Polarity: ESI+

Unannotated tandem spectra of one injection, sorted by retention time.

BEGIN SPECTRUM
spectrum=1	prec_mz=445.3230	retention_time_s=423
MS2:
74.0647[869]
77.0462[189]
81.0749[202]
84.0851[266]
91.0572[683]
93.0758[203]
95.0896[660]
105.0738[999]
107.0906[390]
109.1083[180]
117.0726[364]
119.0914[510]
119.1047[183]
129.0726[363]
131.0921[614]
133.1069[446]
143.0912[376]
145.1071[646]
157.1063[633]
159.1212[359]
167.0905[184]
168.0979[232]
169.1047[608]
171.1246[207]
173.1383[248]
183.1143[224]
185.1386[373]
193.1066[427]
195.1236[389]
197.1386[409]
210.1464[184]
211.1516[189]
235.1562[249]
236.1605[191]
263.1928[228]
303.2220[195]
END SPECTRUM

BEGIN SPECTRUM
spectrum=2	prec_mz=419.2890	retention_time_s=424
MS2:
72.0934[64]
80.0518[62]
81.0729[225]
83.0892[108]
84.0492[45]
84.0770[140]
84.0911[42]
85.0861[96]
85.1043[85]
88.0263[59]
91.0588[102]
91.1203[51]
93.0713[49]
94.0803[57]
95.0890[94]
100.0988[62]
119.0872[49]
149.1339[51]
153.9919[45]
155.0083[51]
169.1058[49]
184.0822[55]
192.0907[47]
199.0984[45]
263.1894[76]
293.1462[115]
313.2793[42]
318.8651[42]
319.1648[43]
336.2216[66]
341.1206[51]
374.2964[98]
378.0866[45]
403.3395[47]
411.2019[96]
419.2947[999]
END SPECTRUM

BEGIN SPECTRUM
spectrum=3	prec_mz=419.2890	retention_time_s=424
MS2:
81.0750[105]
84.0841[149]
85.1058[56]
95.0942[82]
109.1054[58]
125.0002[65]
135.1203[114]
141.0591[51]
150.9183[158]
159.1192[63]
184.9610[51]
259.1400[63]
292.1351[63]
293.1422[65]
299.2673[126]
303.3293[63]
310.2979[116]
374.3367[58]
419.2898[999]
END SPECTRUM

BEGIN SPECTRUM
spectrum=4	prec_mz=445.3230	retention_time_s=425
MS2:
81.0739[435]
91.0576[999]
93.0735[568]
95.0930[385]
105.0740[505]
107.0877[211]
117.0758[406]
119.0885[547]
121.1054[209]
128.0659[287]
129.0735[330]
131.0909[967]
133.1076[577]
143.0899[638]
144.0965[218]
145.1038[790]
147.1228[243]
155.0923[323]
156.0969[315]
157.1115[288]
159.1252[215]
168.0970[226]
169.1056[437]
171.0782[323]
171.1253[213]
183.1072[425]
183.1266[441]
185.1468[249]
197.1373[537]
207.1218[256]
211.1547[310]
221.1384[441]
224.1584[268]
235.1559[237]
261.1658[325]
261.2061[213]
END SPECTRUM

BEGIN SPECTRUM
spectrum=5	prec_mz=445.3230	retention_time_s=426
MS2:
74.0653[271]
77.0419[221]
81.0721[286]
84.0855[465]
91.0594[572]
93.0752[425]
95.0913[999]
105.0739[711]
117.0739[395]
119.0909[805]
121.1038[504]
129.0681[465]
131.0938[874]
133.1040[815]
142.0818[365]
143.0906[643]
145.1056[902]
147.1202[487]
152.0807[226]
155.0895[504]
156.0995[358]
157.1080[445]
159.1231[375]
167.0896[271]
171.0860[219]
171.1223[798]
181.1061[597]
183.1197[430]
187.1461[415]
195.1206[649]
197.1387[256]
199.1577[259]
209.1378[283]
223.1480[313]
261.1752[547]
277.2082[286]
END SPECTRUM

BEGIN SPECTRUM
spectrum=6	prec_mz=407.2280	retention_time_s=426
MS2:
91.0582[517]
95.0865[396]
95.0930[482]
107.0579[620]
107.0872[396]
115.0628[396]
120.9827[465]
125.0784[827]
142.9785[465]
155.9855[482]
158.0754[534]
165.0274[431]
171.0802[379]
178.0471[448]
183.0753[431]
205.0258[414]
208.0212[482]
225.1060[448]
228.0651[414]
257.1350[999]
272.8990[569]
280.2747[569]
303.1135[500]
321.2250[414]
329.1319[396]
333.1595[414]
388.3648[534]
END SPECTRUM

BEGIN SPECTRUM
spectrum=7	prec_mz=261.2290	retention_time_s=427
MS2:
67.0578[61]
77.0425[317]
79.0591[205]
81.0730[314]
91.0581[999]
93.0741[413]
95.0876[113]
96.0877[87]
105.0779[387]
106.0783[57]
107.0555[54]
107.0863[51]
107.0930[134]
119.0896[113]
121.1075[128]
123.1233[80]
128.0697[68]
129.0736[85]
130.0761[80]
133.1067[118]
135.1176[61]
144.1075[54]
145.0995[64]
145.1109[57]
147.1246[239]
151.9425[59]
157.0526[102]
157.0867[385]
169.1062[66]
171.1292[71]
216.0948[54]
243.2203[57]
END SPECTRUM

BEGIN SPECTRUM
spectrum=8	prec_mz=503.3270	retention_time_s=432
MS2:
86.0997[51]
95.0871[25]
102.0568[62]
119.0863[31]
120.0984[42]
148.1261[26]
152.1181[28]
159.0874[32]
167.1475[46]
183.1197[25]
195.1438[80]
199.1895[27]
215.1468[25]
260.9534[25]
266.1479[25]
272.1425[35]
292.9917[33]
318.0066[45]
366.7658[41]
371.2526[26]
374.1528[57]
381.1231[38]
389.2476[119]
389.2653[51]
390.2634[219]
391.2609[27]
413.9031[35]
441.3148[51]
442.3228[37]
459.3456[237]
460.3342[145]
485.3374[25]
486.3257[80]
486.3658[65]
503.3273[999]
END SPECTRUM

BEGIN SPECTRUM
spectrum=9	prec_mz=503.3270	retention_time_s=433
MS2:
105.0744[15]
135.1297[17]
156.0095[42]
169.9771[13]
186.1396[15]
195.1420[13]
197.1344[15]
201.0917[14]
228.1255[15]
254.1228[14]
266.9742[18]
278.1826[15]
279.1671[26]
294.9830[15]
298.1662[13]
309.1958[66]
320.0130[22]
324.1826[14]
333.0799[14]
356.1241[20]
359.2531[20]
379.1620[28]
379.2266[30]
389.2488[95]
390.2514[79]
397.1313[20]
409.3064[19]
421.2033[16]
459.3267[160]
460.3378[31]
465.3051[21]
485.3148[15]
485.3336[18]
486.3078[15]
496.1594[14]
503.3249[999]
END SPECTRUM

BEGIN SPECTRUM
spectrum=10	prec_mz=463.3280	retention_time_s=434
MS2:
81.0714[224]
91.0568[759]
93.0736[553]
95.0886[295]
105.0745[999]
107.0893[329]
117.0803[500]
119.0887[232]
119.1158[226]
129.0764[707]
131.0936[394]
133.1090[207]
143.0885[572]
144.0958[238]
145.1065[740]
146.1122[269]
147.1212[216]
155.0942[265]
156.0962[342]
157.1075[425]
159.1223[615]
167.0940[205]
169.1040[282]
171.1243[632]
172.1243[298]
173.1398[436]
181.1043[251]
183.1216[619]
185.1378[323]
187.1123[255]
187.1532[410]
195.1207[539]
197.1409[470]
213.1692[342]
307.2591[240]
445.3231[294]
END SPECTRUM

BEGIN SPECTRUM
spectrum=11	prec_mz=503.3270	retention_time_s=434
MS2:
81.0730[13]
84.0949[11]
86.0987[13]
91.0627[12]
133.9838[17]
135.1238[11]
145.1046[11]
146.1190[15]
153.1291[14]
165.0555[12]
167.1469[12]
197.1087[12]
252.2454[23]
265.1639[13]
280.0983[15]
320.1339[17]
334.1561[12]
363.0708[12]
371.2373[29]
375.2675[12]
379.2324[42]
388.0662[12]
389.2582[129]
389.3919[14]
390.2697[26]
390.7942[11]
416.1215[12]
426.8075[19]
441.3198[26]
441.3407[13]
442.3080[18]
459.3438[76]
460.3344[31]
461.3499[24]
485.3171[26]
503.3321[999]
END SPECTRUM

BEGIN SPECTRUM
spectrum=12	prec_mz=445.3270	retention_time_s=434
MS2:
81.0726[140]
84.0831[145]
91.0578[439]
93.0733[319]
95.0940[299]
103.0478[182]
105.0742[999]
107.0911[381]
117.0771[296]
119.0895[213]
128.0685[233]
129.0739[213]
131.0874[163]
133.1017[300]
135.1201[159]
142.0801[179]
143.0943[313]
145.1061[239]
157.1068[234]
159.1220[194]
161.1432[136]
169.1108[253]
171.1224[196]
181.1078[322]
183.1225[262]
185.1370[293]
195.1219[251]
196.1332[153]
197.1404[259]
205.1003[251]
209.1397[308]
221.1341[168]
223.1569[154]
235.1535[157]
275.1828[160]
445.3266[211]
END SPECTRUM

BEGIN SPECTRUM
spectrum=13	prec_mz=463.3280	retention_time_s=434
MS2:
77.0437[201]
91.0578[800]
93.0756[425]
95.0899[244]
105.0748[868]
107.0913[623]
111.0923[226]
119.0915[518]
121.1075[294]
128.0636[188]
129.0747[516]
130.0760[227]
131.0912[441]
133.1048[407]
143.0880[459]
144.1001[231]
145.1050[999]
146.1099[229]
147.1264[224]
155.0884[381]
157.1066[299]
159.1212[372]
167.0890[266]
169.1082[429]
171.1231[487]
173.1465[285]
181.1089[210]
183.1200[487]
185.1366[210]
186.1468[210]
195.1200[206]
197.1384[454]
199.1583[336]
211.1553[330]
221.1432[237]
223.1630[195]
END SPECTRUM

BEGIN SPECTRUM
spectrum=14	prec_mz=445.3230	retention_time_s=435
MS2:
81.0730[430]
84.0835[225]
91.0577[756]
93.0742[581]
95.0885[253]
105.0736[999]
107.0910[380]
109.1035[245]
117.0762[250]
119.0906[542]
120.0880[341]
121.1061[412]
128.0675[195]
129.0786[300]
131.0932[245]
133.1077[310]
143.0896[426]
145.1061[759]
156.0961[171]
157.1111[559]
159.1235[210]
169.1069[351]
171.1210[196]
181.1116[331]
183.1233[654]
195.1241[404]
197.1381[270]
206.1167[233]
207.1177[321]
209.1405[322]
221.1394[150]
223.1550[208]
235.1563[185]
261.1646[160]
263.1894[213]
387.3094[173]
END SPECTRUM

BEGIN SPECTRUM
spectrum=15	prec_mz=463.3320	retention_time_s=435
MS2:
81.0748[520]
91.0595[790]
93.0728[351]
105.0729[820]
107.0904[789]
109.1046[393]
119.0900[624]
121.1071[328]
127.0610[278]
129.0753[469]
130.0836[391]
131.0901[539]
133.1065[280]
143.0906[549]
145.1093[579]
147.1251[323]
155.0785[264]
157.1068[455]
158.1054[528]
159.1243[348]
161.1360[318]
169.1102[485]
171.1212[403]
181.1089[297]
182.1135[278]
183.1242[773]
185.1381[339]
195.1204[999]
199.1523[372]
199.1715[297]
207.1230[318]
209.1378[377]
211.1561[294]
237.1703[280]
240.1840[375]
307.2518[262]
END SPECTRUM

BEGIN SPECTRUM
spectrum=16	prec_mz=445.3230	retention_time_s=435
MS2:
79.0575[457]
81.0708[561]
84.0856[249]
91.0590[542]
93.0730[372]
95.0883[320]
105.0763[966]
107.0907[500]
109.1060[303]
115.0596[301]
117.0736[407]
119.0926[447]
121.1077[428]
131.0908[540]
133.1075[462]
143.0893[530]
145.1059[999]
156.0935[258]
157.1086[554]
159.1222[372]
169.1126[296]
171.1209[414]
179.0923[279]
182.1155[426]
183.1186[360]
194.1220[256]
195.1205[402]
197.1412[694]
208.1267[305]
219.1228[272]
221.1378[253]
223.1518[386]
235.1567[291]
247.1530[265]
249.1782[265]
251.1939[487]
END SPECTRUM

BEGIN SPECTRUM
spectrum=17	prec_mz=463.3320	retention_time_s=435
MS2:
79.0570[157]
91.0572[416]
93.0722[373]
95.0890[357]
105.0728[987]
107.0898[369]
115.1360[185]
115.8509[179]
119.0910[251]
129.0756[247]
131.0889[391]
134.1081[224]
135.1241[151]
141.0732[336]
143.0894[999]
145.1079[483]
147.1214[223]
155.0911[239]
157.1063[522]
159.0856[210]
159.1195[572]
169.1086[273]
171.1267[396]
173.1307[153]
183.1254[214]
185.1379[522]
197.1391[304]
211.1342[398]
220.1331[247]
221.1425[206]
223.1530[291]
224.1607[175]
237.1729[255]
284.1679[159]
307.2531[194]
328.8253[161]
END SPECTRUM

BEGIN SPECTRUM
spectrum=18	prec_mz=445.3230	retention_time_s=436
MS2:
79.0572[306]
81.0749[198]
91.0569[326]
93.0736[358]
95.0909[306]
102.0550[223]
105.0740[927]
107.0886[744]
108.0946[245]
115.0572[340]
119.0902[649]
131.0909[513]
133.1074[555]
135.1216[196]
141.0777[394]
143.0882[661]
145.1075[999]
147.1212[405]
155.0876[351]
156.0967[342]
157.1078[430]
159.1263[450]
163.0824[272]
169.1078[308]
170.1073[286]
171.1217[277]
179.0883[488]
181.1069[214]
183.1239[407]
185.1350[213]
187.1556[227]
195.1187[234]
197.1378[227]
209.1409[417]
221.1380[439]
223.1521[320]
END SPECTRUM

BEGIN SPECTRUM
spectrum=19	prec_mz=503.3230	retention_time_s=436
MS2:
72.0882[32]
73.0885[27]
121.0354[27]
123.9606[24]
126.9915[25]
142.0522[43]
157.0157[50]
159.1247[25]
177.0478[26]
209.1009[29]
240.0314[34]
253.1276[40]
277.0902[36]
307.2949[29]
309.2961[26]
323.1758[32]
348.0414[27]
365.2350[24]
372.2348[39]
379.2214[35]
379.2405[27]
389.2660[42]
392.1220[25]
408.7906[28]
419.8988[52]
435.0958[27]
449.3496[29]
459.3369[263]
459.3796[25]
460.3535[171]
486.2968[45]
487.1971[28]
487.3113[37]
503.3270[999]
END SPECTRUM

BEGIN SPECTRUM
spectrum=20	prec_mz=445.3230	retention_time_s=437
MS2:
79.0612[170]
91.0577[578]
93.0730[542]
95.0888[176]
105.0743[999]
117.0753[167]
119.0907[306]
120.0756[568]
128.0632[194]
129.0761[346]
133.1075[424]
135.1219[142]
142.0775[160]
143.0923[378]
145.1085[140]
147.1232[255]
155.0916[237]
157.1124[121]
159.1211[233]
167.0945[127]
169.1056[205]
171.1238[251]
173.1389[127]
179.0911[149]
181.1072[270]
183.1226[227]
184.1247[127]
185.1379[200]
203.0939[152]
209.1401[152]
229.1881[231]
235.1541[327]
237.1727[308]
249.1754[202]
264.1873[206]
277.2045[133]
END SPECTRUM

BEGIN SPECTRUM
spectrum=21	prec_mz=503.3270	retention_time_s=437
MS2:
70.0674[82]
93.0654[37]
93.0736[51]
94.0293[73]
116.0882[89]
123.1234[135]
124.0878[39]
137.0305[39]
165.1374[41]
201.1727[51]
224.1664[39]
237.1736[73]
245.1381[338]
273.1676[39]
279.1765[152]
289.1356[51]
305.1856[43]
321.2260[60]
325.2341[41]
335.0336[39]
337.0670[66]
345.2669[43]
375.2589[48]
379.2431[39]
389.2488[39]
390.2651[107]
392.1069[39]
395.2833[48]
402.1843[43]
415.2195[41]
441.3276[48]
443.3576[46]
457.1137[44]
459.3289[249]
460.3509[99]
503.3248[999]
END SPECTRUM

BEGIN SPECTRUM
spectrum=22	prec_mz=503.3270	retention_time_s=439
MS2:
105.0732[113]
124.0419[43]
163.0866[43]
168.9551[47]
180.1079[95]
183.1252[51]
197.1452[43]
201.1265[49]
205.1700[76]
222.0826[49]
227.1861[64]
229.1290[43]
243.0533[51]
251.0419[43]
259.1443[53]
276.7723[43]
297.2146[62]
307.3295[53]
319.2141[84]
334.1655[51]
362.2139[64]
363.2632[121]
372.0865[55]
389.2516[117]
390.2721[43]
403.3092[49]
407.2777[56]
407.8009[47]
408.7969[43]
416.0250[76]
424.1527[58]
460.3392[226]
483.0091[47]
485.3165[58]
503.3273[999]
END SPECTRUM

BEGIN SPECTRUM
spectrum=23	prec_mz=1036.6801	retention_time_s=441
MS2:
86.1000[149]
177.1702[70]
199.1873[189]
201.1307[140]
223.1791[94]
227.1823[363]
229.1257[131]
240.2034[50]
245.1944[91]
296.2066[39]
324.2230[239]
326.2562[55]
328.1946[275]
342.2113[137]
352.2209[999]
353.2219[112]
360.2213[94]
395.2765[96]
396.2551[68]
419.3002[69]
423.2704[38]
441.2838[285]
442.2820[47]
447.2937[97]
455.3093[52]
465.3096[618]
466.3116[104]
467.2500[48]
483.3133[54]
509.3454[40]
554.3677[75]
560.3792[47]
578.3937[177]
677.4657[61]
685.4638[183]
686.4601[54]
END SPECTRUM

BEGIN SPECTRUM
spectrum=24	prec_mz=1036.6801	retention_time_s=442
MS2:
86.1000[195]
177.1679[72]
185.1725[69]
199.1865[205]
201.1316[185]
215.1099[49]
223.1754[83]
227.1815[387]
228.1809[72]
229.1239[136]
240.2073[65]
245.1942[105]
296.1985[47]
324.2232[394]
326.2508[72]
328.1975[194]
342.2129[206]
352.2223[999]
353.2243[205]
395.2733[83]
396.2668[61]
419.3019[85]
423.2733[48]
441.2857[325]
442.2761[46]
447.3014[68]
465.3066[639]
466.3122[116]
467.2542[50]
483.3138[63]
509.3499[48]
560.3773[59]
578.3958[184]
579.3952[48]
596.3980[69]
685.4649[108]
END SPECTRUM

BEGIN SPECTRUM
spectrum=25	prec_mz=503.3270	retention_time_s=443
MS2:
138.9883[96]
145.0982[55]
147.0808[45]
148.0575[51]
155.1225[51]
157.1043[55]
159.1190[77]
176.0755[53]
198.1646[49]
208.0300[47]
209.1377[65]
213.9511[51]
215.1096[47]
264.2672[132]
265.1531[104]
272.1863[65]
282.8096[49]
299.0515[49]
306.9968[61]
325.1317[55]
338.2340[147]
368.2722[49]
379.0977[47]
389.2510[451]
390.2540[108]
402.6511[47]
410.8386[59]
414.8712[67]
420.3098[55]
427.7959[57]
443.2549[47]
459.3347[183]
460.3272[49]
485.2960[59]
488.3217[59]
503.3285[999]
END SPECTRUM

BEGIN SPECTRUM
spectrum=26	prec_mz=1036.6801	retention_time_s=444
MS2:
86.1013[441]
177.1727[110]
183.1184[50]
199.1879[210]
201.1341[127]
223.1818[57]
227.1853[449]
228.1825[149]
229.1213[80]
240.2015[52]
245.1875[66]
297.1920[58]
324.2245[154]
326.2492[50]
328.1942[167]
334.2189[49]
342.2089[209]
352.2216[999]
353.2255[207]
371.3016[49]
395.2660[54]
396.2600[61]
419.3035[149]
423.2721[120]
437.3085[126]
441.2820[167]
455.3270[80]
465.3052[681]
466.3138[231]
467.3086[85]
560.3799[65]
578.3964[171]
579.3879[49]
579.4207[62]
596.4057[62]
685.4730[126]
END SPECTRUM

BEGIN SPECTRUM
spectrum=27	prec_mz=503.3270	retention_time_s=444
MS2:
86.1021[45]
97.0707[56]
117.0736[87]
121.0729[42]
132.9952[43]
135.0874[42]
136.9386[40]
147.0479[49]
165.0573[40]
177.1001[45]
186.0959[60]
201.1336[47]
208.1537[72]
215.1529[43]
241.2008[40]
263.1981[40]
272.1381[47]
295.0274[42]
297.1585[56]
304.9616[49]
309.2335[40]
319.9938[49]
323.2264[51]
344.2303[42]
389.2514[380]
390.2535[138]
401.1100[49]
442.3137[43]
459.3396[105]
460.3339[47]
467.2896[54]
485.3083[145]
486.3103[52]
487.3000[45]
489.2182[42]
503.3268[999]
END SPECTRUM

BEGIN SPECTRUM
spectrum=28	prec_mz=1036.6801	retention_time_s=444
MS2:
86.0989[314]
127.1159[140]
132.1117[79]
177.1733[60]
185.1745[105]
199.1874[362]
201.1304[114]
213.1668[95]
223.1681[197]
227.1790[355]
229.1242[65]
240.2066[69]
245.1935[100]
267.2438[69]
267.2622[55]
282.2115[55]
324.2231[284]
328.1932[155]
342.2088[143]
352.2238[999]
353.2292[129]
396.2637[95]
441.2828[259]
465.3102[690]
466.3120[78]
483.3247[174]
532.3787[52]
554.3877[52]
568.3905[120]
572.3753[53]
578.3982[120]
676.5120[53]
685.4661[140]
711.4363[88]
808.5582[55]
888.5456[95]
END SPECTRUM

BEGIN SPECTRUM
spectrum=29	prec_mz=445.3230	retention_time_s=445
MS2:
79.0589[294]
91.0578[646]
93.0734[885]
95.0903[263]
105.0738[999]
107.0914[550]
117.0753[507]
119.0905[879]
121.1085[501]
128.0672[480]
129.0756[352]
131.0908[820]
133.1069[496]
135.1260[249]
136.1254[264]
143.0916[587]
145.1055[926]
147.1226[339]
155.0904[353]
157.1057[512]
159.1234[402]
167.0922[236]
168.0993[233]
169.1095[480]
170.1148[304]
171.1218[423]
173.1341[344]
183.1224[570]
185.1404[457]
195.1181[300]
195.1331[457]
197.1387[653]
209.1367[375]
211.1570[346]
223.1590[407]
235.1523[261]
END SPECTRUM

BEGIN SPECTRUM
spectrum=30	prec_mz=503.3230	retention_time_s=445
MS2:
82.0717[37]
85.0330[52]
88.0405[40]
91.0496[45]
121.0633[40]
121.0768[42]
132.0921[151]
159.1204[60]
169.0598[40]
185.1586[49]
199.1885[42]
201.1294[40]
204.0473[53]
212.1030[44]
219.0629[66]
223.1247[50]
226.2167[55]
226.9754[39]
275.0890[47]
279.0101[44]
294.1649[45]
369.7511[49]
376.0555[42]
379.1694[112]
385.2997[40]
389.2592[185]
390.2679[40]
407.7921[139]
429.7987[84]
433.3590[65]
441.2995[39]
459.3368[45]
462.3553[53]
485.3064[151]
486.3377[79]
503.3248[999]
END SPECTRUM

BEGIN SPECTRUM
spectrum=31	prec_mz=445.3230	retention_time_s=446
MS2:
91.0577[428]
93.0741[461]
95.0887[379]
105.0754[999]
107.0862[195]
109.1030[183]
115.0575[208]
117.0732[655]
119.0908[855]
128.0653[167]
129.0760[488]
131.0904[739]
133.1056[658]
141.0737[193]
142.0802[165]
143.0910[561]
145.1051[845]
147.1236[422]
155.0897[213]
157.1086[205]
159.1233[438]
165.0778[181]
169.1038[212]
171.1227[284]
181.1060[306]
183.1211[507]
185.1423[402]
195.1253[200]
197.1385[245]
207.1213[206]
209.1361[340]
219.1218[236]
221.1389[406]
223.1507[190]
249.1725[267]
263.1872[199]
END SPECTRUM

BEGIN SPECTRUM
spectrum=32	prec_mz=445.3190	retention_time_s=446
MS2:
79.0602[186]
81.0730[283]
91.0563[672]
93.0729[773]
95.0908[239]
105.0746[798]
107.0893[659]
117.0748[457]
119.0892[395]
121.1059[222]
131.0903[999]
133.1059[299]
141.0752[356]
142.0846[188]
143.0910[644]
145.1051[999]
147.1205[300]
155.0879[444]
156.1003[212]
157.1066[459]
159.1197[345]
168.0969[201]
169.1052[484]
171.1050[253]
171.1230[597]
181.1056[293]
183.1255[214]
185.1406[520]
195.1233[364]
197.1449[276]
199.1547[317]
221.1369[237]
223.1531[357]
225.1727[198]
237.1737[338]
445.3142[209]
END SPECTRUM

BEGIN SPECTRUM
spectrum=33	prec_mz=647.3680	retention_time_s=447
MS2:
91.0599[122]
93.0727[209]
105.0687[264]
117.0724[131]
123.1157[80]
129.0724[83]
131.0947[101]
132.1039[87]
133.1078[129]
137.0618[76]
143.0937[145]
145.0682[80]
145.1104[376]
147.1100[73]
155.0858[151]
156.1007[209]
157.1131[174]
159.1209[119]
169.1028[220]
171.1207[76]
197.1309[264]
201.0486[257]
203.0614[939]
205.1000[78]
241.1385[73]
269.2037[69]
423.3128[357]
466.3889[76]
467.2804[218]
467.3066[999]
468.3078[293]
469.3158[716]
470.3199[108]
470.3431[69]
472.3445[147]
603.3693[117]
END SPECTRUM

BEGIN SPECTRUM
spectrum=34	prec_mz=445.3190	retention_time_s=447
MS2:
77.0429[176]
91.0602[324]
93.0727[820]
95.0896[333]
105.0739[986]
107.0898[378]
108.0923[169]
109.1065[211]
117.0742[474]
119.0893[560]
121.1061[381]
129.0746[177]
131.0893[339]
133.1040[402]
141.0710[200]
143.0898[721]
145.1058[999]
155.0894[247]
157.1036[254]
159.1218[551]
167.0880[148]
169.1069[247]
170.1137[176]
171.1207[311]
183.1225[346]
185.1369[210]
195.1242[171]
197.1393[149]
207.1274[158]
211.1525[570]
213.1661[158]
233.1379[151]
237.1648[165]
245.1367[147]
261.1720[159]
445.3140[367]
END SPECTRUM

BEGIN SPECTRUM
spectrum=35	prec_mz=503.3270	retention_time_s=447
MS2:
147.1232[53]
149.1381[40]
171.1167[42]
171.8329[67]
199.1870[115]
203.1156[40]
215.1510[40]
222.1095[47]
229.1179[58]
253.2393[47]
276.1518[46]
297.2259[77]
298.0117[44]
299.1931[46]
329.1940[46]
331.0932[44]
331.1241[40]
342.2321[40]
362.1256[82]
371.8241[102]
389.2507[348]
389.2813[106]
390.2379[46]
390.2753[93]
453.3783[71]
456.3479[62]
462.3439[105]
462.3653[46]
473.3449[40]
486.3502[44]
503.3198[999]
END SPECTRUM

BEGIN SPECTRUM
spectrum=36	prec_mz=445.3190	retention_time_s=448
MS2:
91.0595[576]
93.0734[478]
95.0902[559]
105.0739[561]
107.0898[294]
117.0734[602]
119.0893[485]
121.1060[196]
129.0729[184]
130.0838[294]
131.0875[618]
132.0970[172]
133.1052[461]
134.1153[260]
135.1225[236]
141.0739[196]
143.0925[374]
145.1082[999]
147.1203[363]
155.0911[393]
157.1043[356]
169.1085[441]
171.1238[413]
173.1392[203]
181.1042[168]
183.1315[200]
185.1415[409]
195.1230[259]
197.1402[506]
204.1011[184]
209.1377[170]
218.1181[169]
223.1545[198]
234.1476[175]
291.2154[221]
445.3140[193]
END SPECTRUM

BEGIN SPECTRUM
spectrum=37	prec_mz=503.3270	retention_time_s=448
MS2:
72.0872[99]
80.0598[59]
81.0722[91]
84.0474[126]
86.1026[57]
89.0613[84]
134.0970[76]
143.1224[57]
148.0856[76]
149.1331[81]
163.1535[62]
199.1826[133]
201.0915[69]
202.1377[64]
228.1902[57]
237.1576[111]
250.9382[59]
267.1495[59]
272.9591[59]
301.1545[84]
308.1793[72]
338.2299[57]
339.2057[131]
342.2470[79]
348.2174[72]
371.2507[99]
378.0667[62]
389.2568[335]
390.2659[123]
391.8021[89]
405.1399[69]
425.3409[62]
457.1324[86]
460.3307[59]
485.3234[197]
503.3268[999]
END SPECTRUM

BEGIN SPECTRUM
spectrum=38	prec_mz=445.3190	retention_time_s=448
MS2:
77.0448[175]
79.0574[284]
81.0725[240]
91.0579[525]
93.0752[390]
95.0881[718]
105.0743[999]
107.0909[343]
117.0719[181]
119.0881[572]
123.1175[175]
131.0876[495]
133.1064[433]
135.1256[255]
141.0779[234]
142.0784[191]
145.1054[821]
147.1198[529]
155.0894[194]
157.1069[300]
159.1219[427]
163.0818[194]
171.1205[333]
183.1179[502]
185.1415[283]
193.1049[510]
195.1252[466]
196.1265[155]
197.1387[389]
199.1565[215]
206.1134[189]
210.1457[171]
223.1517[175]
225.0823[410]
237.1735[249]
249.1711[201]
END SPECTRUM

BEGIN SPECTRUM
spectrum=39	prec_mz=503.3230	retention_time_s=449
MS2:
79.0593[54]
83.0533[73]
86.1059[56]
93.0723[61]
99.0816[59]
107.0501[56]
107.0897[95]
121.1084[56]
131.0768[110]
132.1022[59]
133.1038[54]
154.0965[81]
160.8585[56]
165.0630[100]
213.1616[142]
227.1827[135]
272.1503[164]
292.9785[66]
295.2415[71]
316.0183[78]
326.1648[56]
332.9648[73]
342.2695[69]
345.2130[56]
362.2715[69]
389.2555[330]
393.0699[242]
398.8410[93]
407.7881[338]
425.7880[73]
438.2697[61]
459.3203[135]
459.3530[88]
460.3350[69]
493.5585[56]
503.3280[999]
END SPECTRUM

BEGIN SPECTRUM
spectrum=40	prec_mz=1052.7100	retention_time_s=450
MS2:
86.1015[347]
199.1865[483]
201.1292[276]
203.1801[155]
221.1969[134]
227.1809[780]
228.1874[126]
229.1250[456]
245.1914[299]
295.2463[106]
322.2470[146]
326.2537[149]
328.1918[581]
340.2525[205]
342.2112[293]
350.2407[631]
361.2116[119]
368.2541[999]
369.2559[182]
386.2579[119]
395.2704[187]
396.2628[138]
413.2804[229]
423.2687[126]
435.3241[126]
441.2830[644]
442.2876[168]
455.2941[176]
463.3238[213]
481.3356[538]
482.3397[188]
499.3455[226]
594.4289[158]
595.4210[125]
685.4628[448]
686.4517[151]
END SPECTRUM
